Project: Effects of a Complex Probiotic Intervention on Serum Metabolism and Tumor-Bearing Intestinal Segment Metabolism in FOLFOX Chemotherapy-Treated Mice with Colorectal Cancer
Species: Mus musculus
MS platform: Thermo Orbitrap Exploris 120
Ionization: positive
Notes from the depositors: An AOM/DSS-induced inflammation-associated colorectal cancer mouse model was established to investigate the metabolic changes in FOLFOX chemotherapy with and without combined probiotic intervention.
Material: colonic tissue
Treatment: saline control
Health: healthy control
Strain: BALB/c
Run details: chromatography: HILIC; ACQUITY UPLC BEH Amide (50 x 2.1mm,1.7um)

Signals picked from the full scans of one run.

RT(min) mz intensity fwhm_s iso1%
0.93 199.001 4.2e5 25 -
0.93 304.284 3.8e5 3 -
0.93 116.070 3.5e5 38 -
0.93 212.103 3.0e5 6 -
0.94 186.221 2.5e6 9 15
0.94 507.269 1.4e6 11 26
0.94 140.118 5.3e5 27 -
0.94 355.248 3.7e5 5 -
0.94 72.081 3.2e5 25 -
0.94 124.024 3.1e5 17 -
0.94 524.246 2.9e5 9 -
0.94 104.992 2.8e5 17 -
0.94 177.066 2.6e5 25 -
0.94 446.399 2.3e5 3 -
0.95 83.060 2.1e6 29 -
0.95 165.051 1.9e6 20 -
0.95 110.071 6.2e5 25 -
0.95 199.999 3.3e5 14 -
0.95 167.048 3.2e5 18 -
0.95 173.107 3.0e5 3 -
0.95 113.046 2.7e5 21 -
0.97 181.028 1.0e6 19 9
0.97 283.103 4.9e5 9 -
0.97 594.412 3.8e5 15 39
0.98 151.061 8.5e5 8 -
0.98 492.345 6.6e5 13 30
0.98 188.201 6.2e5 4 -
0.98 142.035 2.7e5 21 -
0.99 272.160 1.4e6 9 15
0.99 186.076 1.1e6 5 -
0.99 244.129 9.0e5 4 -
0.99 74.060 6.1e5 20 -
0.99 334.155 5.2e5 3 -
0.99 138.055 5.1e5 5 -
0.99 183.061 4.1e5 17 -
0.99 88.050 2.8e5 21 -
0.99 126.102 2.7e5 22 -
0.99 210.087 2.6e5 10 -
0.99 202.216 2.5e5 9 -
0.99 184.003 2.2e5 13 -
1.00 150.112 1.3e6 5 -
1.00 158.165 6.8e5 22 -
1.02 232.129 1.8e6 3 -
1.02 307.074 3.3e5 7 -
1.03 102.128 3.8e6 5 -
1.03 184.064 1.7e6 6 5
1.03 375.130 6.1e5 7 17
1.03 409.198 4.6e5 17 -
1.03 270.085 3.6e5 3 -
1.03 139.050 3.3e5 5 -
1.03 254.111 3.0e5 3 -
1.03 300.253 3.0e5 10 -
1.03 222.019 2.7e5 5 -
1.03 350.210 2.3e5 7 -
1.04 104.107 9.5e5 32 -
1.04 466.329 9.3e5 7 24
1.04 70.029 9.1e5 25 -
1.04 331.205 7.6e5 5 23
1.04 120.055 6.2e5 17 -
1.04 87.055 4.3e5 25 -
1.04 463.281 2.5e5 22 -
1.04 97.039 2.5e5 29 -
1.04 96.922 2.4e5 5 -
1.04 520.508 2.3e5 23 -
1.04 650.439 2.3e5 9 -
1.04 111.091 2.2e5 25 -
1.05 250.093 4.0e5 5 -
1.05 239.102 2.4e5 5 -
1.07 136.062 3.7e6 5 6
1.07 128.143 3.8e5 30 -
1.07 156.984 2.5e5 5 -
1.08 733.996 7.8e5 8 -
1.08 731.999 6.5e5 7 -
1.08 741.098 6.1e5 8 -
1.08 79.230 4.5e5 3 -
1.08 79.008 3.9e5 3 -
1.08 718.021 3.3e5 9 -
1.08 281.170 3.0e5 5 -
1.08 716.024 2.9e5 9 -
1.08 306.118 2.9e5 5 -
1.08 737.103 2.8e5 9 -
1.08 720.018 2.6e5 9 -
1.09 735.993 6.0e5 9 -
1.09 739.101 5.6e5 9 -
1.09 267.058 4.9e5 5 -
1.09 79.452 4.8e5 3 -
1.09 737.990 3.4e5 7 -
1.09 730.002 3.2e5 9 -
1.09 745.092 2.7e5 8 -
1.10 743.095 4.3e5 9 -
1.10 90.091 4.0e5 31 -
1.10 489.146 2.9e5 5 -
1.11 236.112 3.2e6 7 9
1.11 245.076 2.4e6 5 10
1.11 204.086 1.6e6 7 8
1.11 86.060 1.3e6 29 -
1.11 262.103 5.2e5 5 -
1.11 675.093 2.2e5 4 -
1.12 338.050 3.5e6 9 -
1.12 113.034 2.8e6 5 4
1.12 340.047 2.7e6 9 -
1.12 285.047 2.6e6 6 -
1.12 177.043 2.1e6 9 -
1.12 707.075 2.0e6 9 -
1.12 179.040 2.0e6 9 -
1.12 336.053 1.8e6 9 -
1.12 283.050 1.6e6 6 -
1.12 287.044 1.6e6 6 -
1.12 84.081 1.2e6 10 7
1.12 721.054 1.1e6 11 7
1.12 342.044 1.1e6 13 -
1.12 446.053 9.2e5 8 13
1.12 79.230 9.1e5 7 -
1.12 499.056 8.5e5 7 -
1.12 79.008 7.9e5 7 -
1.12 444.056 7.6e5 9 -
1.12 79.452 7.2e5 6 -
1.12 181.037 7.1e5 11 -
1.12 391.053 6.7e5 5 -
1.12 501.054 6.4e5 7 -
1.12 660.063 6.2e5 6 -
1.12 658.066 6.2e5 6 -
1.12 497.059 6.0e5 7 -
1.12 289.041 5.7e5 7 -
1.12 662.060 4.7e5 7 -
1.12 605.063 4.1e5 7 44
1.12 78.786 3.9e5 9 -
1.12 79.674 3.8e5 8 -
1.12 656.069 3.3e5 7 -
1.12 442.059 3.3e5 9 -
1.12 315.106 2.9e5 5 -
1.12 503.051 2.9e5 11 -
1.12 550.062 2.9e5 7 -
1.12 344.040 2.6e5 9 -
1.12 664.057 2.6e5 5 -
1.12 232.043 2.4e5 6 -
1.12 286.103 2.3e5 7 -
1.12 674.094 2.2e5 4 -
1.13 393.050 5.7e5 5 -
1.13 552.059 5.4e5 7 -
1.13 554.056 4.9e5 7 45
1.13 553.058 4.2e5 8 -
1.13 551.061 3.7e5 6 -
1.13 872.076 3.5e5 7 -
1.13 395.047 3.1e5 5 -
1.13 876.070 3.0e5 7 51
1.13 389.056 2.8e5 7 -
1.13 609.056 2.3e5 5 -
1.18 258.095 3.3e5 4 -
1.18 257.113 3.2e5 5 -
1.18 170.092 2.7e5 9 -
1.18 407.240 2.6e5 5 -
1.18 274.069 2.5e5 3 -
1.19 137.056 2.3e6 9 -
1.19 210.134 1.0e6 7 -
1.19 1194.089 9.3e5 12 -
1.19 1192.091 7.9e5 12 -
1.19 1198.081 6.2e5 11 -
1.19 551.320 2.7e5 4 -
1.19 1188.096 2.3e5 11 -
1.20 529.338 1.6e6 5 40
1.20 177.000 1.2e6 9 -
1.20 1196.085 7.5e5 12 -
1.20 181.009 3.8e5 8 -
1.20 183.101 3.0e5 7 -
1.20 168.051 2.4e5 4 -
1.21 311.040 1.2e6 7 -
1.21 110.035 6.0e5 8 -
1.21 1190.094 5.3e5 11 -
1.21 566.381 4.5e5 8 52
1.21 227.125 3.5e5 5 -
1.21 251.101 2.7e5 7 -
1.21 818.604 2.3e5 6 -
1.22 119.035 2.0e6 9 -
1.22 178.072 4.7e5 9 -
1.22 795.608 4.2e5 5 76
1.22 567.142 4.0e5 6 -
1.22 540.446 3.0e5 37 45
1.22 200.078 2.8e5 5 -
1.22 431.092 2.7e5 3 -
1.22 160.024 2.7e5 6 -
1.23 154.072 5.5e5 9 -
1.23 409.122 4.4e5 5 -
1.23 510.451 3.0e5 9 -
1.23 821.070 2.4e5 15 -
1.24 176.005 8.9e5 8 -
1.24 115.063 6.3e5 6 -
1.24 114.071 4.0e5 7 -
1.24 160.061 3.6e5 9 -
1.24 819.072 2.9e5 15 -
1.24 584.473 2.4e5 9 -
1.24 438.378 2.3e5 51 -
1.24 505.036 2.2e5 5 -
1.25 137.058 7.8e5 9 -
1.25 227.970 2.2e5 10 -
1.26 248.124 7.5e5 4 -
1.28 258.108 4.4e5 9 -
1.28 196.984 3.7e5 8 -
1.28 268.079 2.7e5 7 -
1.28 286.080 2.7e5 4 -
1.28 394.147 2.5e5 5 -
1.29 876.069 3.1e5 6 -
1.32 875.070 3.9e5 7 -
1.32 874.072 3.7e5 15 -
1.33 873.074 4.0e5 7 -
1.34 180.032 3.5e6 3 -
1.34 176.037 4.5e5 2 -
1.34 79.008 3.8e5 7 -
1.35 331.205 1.4e6 3 -
1.35 733.996 8.8e5 3 -
1.35 731.999 8.6e5 3 -
1.35 735.993 8.1e5 3 -
1.35 739.101 6.7e5 3 -
1.35 741.098 6.6e5 3 -
1.35 743.094 5.3e5 3 -
1.35 335.221 5.2e5 11 -
1.35 737.990 4.3e5 3 -
1.35 716.024 4.2e5 3 -
1.35 720.018 4.1e5 3 -
1.35 730.001 4.1e5 3 -
1.35 718.021 3.7e5 3 -
1.35 302.088 3.7e5 16 -
1.35 183.101 3.3e5 7 -
1.35 719.575 3.2e5 16 -
1.35 337.237 3.1e5 6 -
1.35 737.104 2.9e5 2 -
1.35 722.016 2.4e5 2 -
1.35 508.435 2.3e5 15 -
1.35 319.226 2.3e5 3 -
1.35 839.634 2.3e5 15 -
1.36 279.170 3.3e6 3 17
1.36 724.527 1.5e6 15 48
1.36 343.295 1.2e6 5 25
1.36 480.404 1.1e6 8 37
1.36 552.366 9.4e5 8 34
1.36 482.422 9.2e5 6 37
1.36 752.557 9.1e5 16 46
1.36 748.527 8.4e5 17 52
1.36 162.066 7.9e5 20 -
1.36 768.590 7.1e5 13 -
1.36 504.404 5.3e5 12 35
1.36 128.143 5.0e5 7 -
1.36 311.040 4.8e5 5 -
1.36 248.124 4.7e5 9 -
1.36 774.541 4.1e5 15 42
1.36 554.287 3.8e5 5 -
1.36 156.984 3.4e5 11 -
1.36 241.129 3.2e5 6 -
1.36 510.355 3.1e5 5 -
1.36 747.571 3.1e5 17 -
1.36 415.208 3.0e5 3 -
1.36 220.096 3.0e5 4 -
1.36 466.389 2.8e5 7 -
1.36 377.230 2.7e5 4 -
1.36 143.082 2.6e5 5 -
1.36 137.024 2.2e5 8 -
1.38 258.144 1.1e6 7 -
1.38 750.542 1.0e6 15 47
1.38 756.552 8.8e5 20 -
1.38 780.551 6.7e5 15 -
1.38 820.524 5.2e5 14 -
1.38 804.551 5.1e5 12 -
1.38 196.983 5.0e5 7 -
1.38 832.583 4.9e5 13 52
1.38 181.009 4.9e5 7 -
1.38 702.541 4.9e5 14 24
1.38 169.076 4.3e5 23 -
1.38 776.557 3.3e5 13 -
1.38 212.957 2.6e5 7 -
1.38 822.537 2.4e5 13 -
1.38 251.995 2.3e5 5 -
1.38 121.039 2.2e5 3 -
1.39 456.405 2.6e6 8 29
1.39 533.325 1.5e6 4 30
1.39 530.287 9.6e5 7 37
1.39 478.389 8.3e5 9 31
1.39 652.337 7.5e5 4 41
1.39 120.055 6.6e5 20 -
1.39 473.345 3.7e5 9 -
1.39 766.536 3.7e5 14 -
1.39 516.299 2.9e5 3 -
1.39 448.326 2.7e5 4 -
1.39 538.280 2.4e5 4 -
1.39 480.277 2.3e5 4 -
1.39 554.255 2.3e5 4 -
1.40 111.055 3.1e6 11 6
1.40 476.373 2.1e6 9 31
1.40 70.029 5.6e5 23 -
1.40 231.076 3.3e5 6 -
1.40 746.511 2.3e5 11 -
1.40 253.093 2.2e5 7 -
1.41 226.082 2.5e6 7 11
1.41 362.120 5.6e5 6 -
1.41 87.055 4.4e5 20 -
1.41 264.038 4.0e5 7 -
1.42 768.552 1.2e6 22 -
1.42 440.373 9.9e5 11 29
1.42 291.049 9.4e5 7 -
1.42 140.118 4.5e5 21 -
1.42 275.075 4.4e5 7 -
1.42 170.092 4.0e5 16 -
1.42 248.064 3.4e5 7 -
1.42 805.554 2.9e5 12 -
1.42 814.628 2.3e5 13 -
1.42 790.536 2.3e5 11 -
1.42 162.058 2.3e5 4 -
1.43 472.342 9.6e5 9 -
1.43 409.198 7.1e5 9 26
1.43 416.300 6.4e5 9 -
1.43 482.324 5.5e5 8 31
1.43 297.126 4.2e5 3 -
1.43 796.526 3.9e5 12 -
1.43 474.358 3.9e5 10 -
1.43 257.124 3.5e5 7 -
1.43 754.535 3.4e5 14 -
1.43 792.551 3.3e5 12 -
1.43 113.046 3.3e5 16 -
1.43 563.265 2.7e5 7 -
1.43 821.528 2.5e5 11 -
1.44 393.224 5.8e5 9 29
1.44 438.358 5.0e5 11 37
1.44 781.553 3.8e5 13 -
1.44 110.071 3.3e5 23 -
1.44 128.082 3.1e5 29 -
1.44 236.018 2.6e5 10 -
1.45 83.060 2.4e6 10 -
1.45 334.100 7.4e5 3 -
1.45 442.389 6.4e5 10 32
1.45 757.556 4.1e5 19 -
1.45 156.040 3.0e5 3 -
1.45 269.095 2.7e5 8 -
1.46 96.922 3.5e5 14 -
1.46 306.964 3.5e5 5 -
1.46 289.150 3.4e5 5 -
1.46 80.948 2.9e5 13 -
1.46 112.896 2.6e5 16 -
1.46 463.282 2.5e5 26 -
1.47 450.359 3.4e6 11 33
1.47 452.373 2.6e6 11 30
1.47 746.568 6.2e5 19 -
1.47 772.525 5.7e5 18 46
1.47 264.053 4.2e5 5 -
1.47 764.522 4.2e5 13 40
1.47 165.065 3.9e5 23 -
1.47 365.134 2.6e5 10 -
1.49 166.072 3.4e6 6 8
1.49 381.224 1.1e6 4 21
1.49 798.540 5.3e5 16 51
1.49 494.361 3.9e5 7 27
1.49 470.325 3.3e5 11 35
1.49 86.096 3.1e5 25 -
1.49 770.512 2.7e5 15 -
1.49 341.122 2.5e5 4 -
1.49 742.571 2.3e5 14 -
1.50 424.305 3.3e5 7 -
1.50 187.068 2.8e5 5 -
1.51 99.055 4.7e5 23 -
1.51 392.217 2.7e5 5 -
1.51 848.556 2.7e5 17 -
1.51 149.071 2.6e5 26 -
1.52 538.350 1.4e6 9 31
1.52 412.342 1.3e6 10 38
1.52 164.056 1.2e6 7 -
1.52 706.538 8.9e5 23 41
1.52 126.066 4.5e5 8 -
1.52 718.537 3.4e5 15 45
1.52 160.133 2.5e5 5 -
1.52 395.240 2.5e5 5 -
1.53 446.326 6.5e5 8 40
1.53 622.408 2.5e5 20 -
1.54 171.028 2.2e6 5 -
1.54 265.154 1.9e6 5 14
1.54 90.066 1.1e6 5 -
1.54 271.092 9.2e5 6 -
1.54 468.344 5.1e5 5 -
1.54 594.376 3.9e5 13 34
1.55 376.189 4.0e5 5 -
1.55 122.081 4.0e5 24 -
1.55 478.329 3.7e5 6 -
1.55 185.963 2.5e5 3 -
1.56 78.399 6.0e5 4 -
1.56 216.097 5.8e5 4 -
1.56 421.247 5.0e5 5 -
1.56 123.988 4.3e5 4 -
1.56 410.325 4.0e5 10 -
1.56 88.076 3.1e5 28 -
1.56 201.937 2.8e5 4 -
1.56 235.111 2.3e5 4 -
1.57 336.101 2.1e6 4 14
1.57 263.142 1.8e6 7 11
1.57 90.186 1.2e6 5 -
1.57 422.326 6.8e5 9 -
1.57 744.551 5.5e5 19 39
1.57 196.083 5.1e5 5 -
1.58 851.638 1.3e6 10 51
1.58 807.635 9.5e5 9 48
1.58 293.059 8.6e5 15 13
1.58 124.024 6.1e5 26 -
1.58 318.181 3.7e5 5 -
1.58 805.620 2.9e5 11 51
